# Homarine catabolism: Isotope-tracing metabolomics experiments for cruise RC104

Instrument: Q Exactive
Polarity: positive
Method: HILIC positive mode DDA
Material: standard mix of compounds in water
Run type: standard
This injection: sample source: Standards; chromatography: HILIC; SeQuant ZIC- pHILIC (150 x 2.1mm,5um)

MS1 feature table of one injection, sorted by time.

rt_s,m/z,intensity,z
362,106.972,8.3e3,-
362,83.047,8.1e3,-
363,177.055,2.2e4,-
363,78.034,2.0e4,-
363,428.275,1.6e4,-
363,111.039,1.5e4,-
363,316.284,1.3e4,-
363,195.123,1.2e4,-
363,215.089,1.1e4,-
363,138.020,1.1e4,-
364,138.081,2.6e4,-
364,92.050,1.4e4,-
364,236.073,9.6e3,-
365,197.111,3.3e4,-
365,463.400,3.1e4,-
365,138.074,2.2e4,-
365,213.095,1.1e4,-
367,253.126,1.7e4,-
367,400.244,1.0e4,-
370,171.124,3.2e4,-
370,137.904,2.6e4,-
370,138.206,2.0e4,-
370,355.368,1.9e4,-
370,235.080,1.9e4,-
370,125.934,1.6e4,-
370,278.211,1.5e4,-
370,95.086,1.3e4,-
370,116.107,1.1e4,-
370,125.966,1.1e4,-
371,60.045,3.0e4,-
371,67.042,1.9e4,-
371,138.036,1.9e4,-
371,73.085,1.5e4,-
371,60.058,1.4e4,-
371,79.042,1.4e4,-
371,99.056,1.2e4,-
371,187.144,1.2e4,-
372,138.030,2.7e4,-
372,455.119,2.0e4,-
372,138.169,1.8e4,-
372,220.170,1.4e4,-
372,138.079,1.4e4,-
372,104.107,1.2e4,-
372,83.257,9.1e3,-
374,267.059,1.8e4,-
374,110.060,1.7e4,-
374,193.134,1.7e4,-
374,332.185,1.6e4,-
374,478.146,1.5e4,-
374,176.143,1.5e4,-
374,224.164,1.4e4,-
375,359.136,1.4e4,-
375,313.143,1.0e4,-
375,250.100,9.3e3,-
376,125.992,3.0e4,-
376,167.093,2.7e4,-
376,137.970,2.7e4,-
376,337.154,2.0e4,-
376,113.035,1.4e4,-
376,313.176,1.4e4,-
376,420.332,1.3e4,-
376,109.076,1.0e4,-
376,214.180,8.4e3,-
378,104.107,1.7e4,-
378,349.099,1.6e4,-
378,151.096,1.5e4,-
378,258.279,1.1e4,-
378,136.022,1.0e4,-
378,83.047,7.8e3,-
379,150.066,3.0e4,-
379,261.121,1.9e4,-
379,419.265,1.2e4,-
379,95.049,9.6e3,-
379,111.021,8.2e3,-
379,385.362,7.4e3,-
380,94.546,2.9e4,-
380,184.119,2.9e4,-
380,83.066,1.8e4,-
380,143.154,1.7e4,-
380,85.068,1.0e4,-
380,68.050,9.1e3,-
380,236.073,8.5e3,-
380,196.080,7.2e3,-
382,302.065,1.7e4,-
382,172.152,8.8e3,-
383,126.092,3.3e4,-
383,229.199,1.7e4,-
383,324.217,1.2e4,-
383,259.169,1.1e4,-
383,165.139,9.4e3,-
383,140.011,9.0e3,-
383,213.147,8.9e3,-
383,152.057,8.1e3,-
384,115.557,1.0e4,-
384,316.285,9.6e3,-
384,250.988,7.3e3,-
386,166.046,2.8e4,-
386,158.096,9.5e3,-
386,140.021,8.3e3,-
386,226.211,6.7e3,-
387,126.433,2.3e4,-
387,135.102,1.1e4,-
387,304.285,1.0e4,-
387,267.172,1.0e4,-
387,117.066,1.0e4,-
387,151.086,1.0e4,-
387,242.158,9.3e3,-
387,313.143,8.9e3,-
389,220.133,3.3e4,-
389,86.084,1.8e4,-
389,215.089,8.7e3,-
389,216.096,7.9e3,-
390,120.972,1.0e4,-
390,202.216,1.0e4,-
390,151.012,7.5e3,-
390,63.064,6.9e3,-
390,98.060,6.7e3,-
391,138.091,8.7e3,-
393,112.076,9.3e3,-
394,107.071,1.6e4,-
394,144.138,1.1e4,-
394,167.107,1.0e4,-
394,174.185,8.9e3,-
394,358.201,6.9e3,-
395,166.050,1.2e4,-
395,105.349,1.1e4,-
395,151.081,1.1e4,-
395,330.264,1.1e4,-
395,216.095,1.0e4,-
395,181.163,9.7e3,-
395,195.123,9.5e3,-
395,82.538,8.3e3,-
395,124.076,6.9e3,-
397,436.342,1.3e4,-
397,109.101,1.1e4,-
397,154.086,1.0e4,-
397,262.144,1.0e4,-
397,294.206,8.7e3,-
397,213.139,8.6e3,-
397,187.126,8.3e3,-
397,157.097,6.8e3,-
398,144.927,1.6e4,-
398,419.177,1.1e4,-
398,389.997,9.7e3,-
398,244.191,7.7e3,-
399,95.049,1.5e4,-
399,105.089,1.3e4,-
399,116.107,1.2e4,-
399,247.165,8.9e3,-
399,126.103,7.8e3,-
399,170.129,7.0e3,-
401,240.171,1.1e4,-
401,140.011,9.7e3,-
402,247.155,3.3e4,-
402,374.023,2.4e4,-
402,190.050,1.4e4,-
402,129.102,1.3e4,-
402,163.033,1.2e4,-
402,176.005,1.2e4,-
402,112.062,9.7e3,-
402,212.074,9.2e3,-
402,233.915,8.4e3,-
402,83.047,7.7e3,-
403,160.025,1.4e4,-
403,105.082,1.1e4,-
403,149.117,9.7e3,-
405,110.072,9.3e3,-
405,170.117,8.4e3,-
406,105.090,2.8e4,-
406,149.115,2.0e4,-
406,459.431,1.5e4,-
406,215.089,1.5e4,-
406,79.055,1.4e4,-
407,121.749,2.4e4,-
407,122.446,2.1e4,-
407,393.068,2.1e4,-
407,105.127,1.9e4,-
407,122.026,1.5e4,-
407,216.096,1.1e4,-
407,216.066,1.1e4,-
407,65.027,8.6e3,-
408,162.014,3.0e4,-
408,181.010,2.7e4,-
408,415.295,2.4e4,-
408,241.068,1.6e4,-
408,111.039,1.5e4,-
408,143.048,1.5e4,-
408,279.159,1.4e4,-
408,89.071,1.0e4,-
408,101.079,1.0e4,-
408,137.027,9.4e3,-
408,227.154,8.7e3,-
408,158.154,7.6e3,-
410,77.039,3.3e4,-
410,95.050,2.7e4,-
410,311.040,2.6e4,-
410,94.040,2.6e4,-
410,83.066,2.5e4,-
410,137.016,2.1e4,-
410,122.071,1.7e4,-
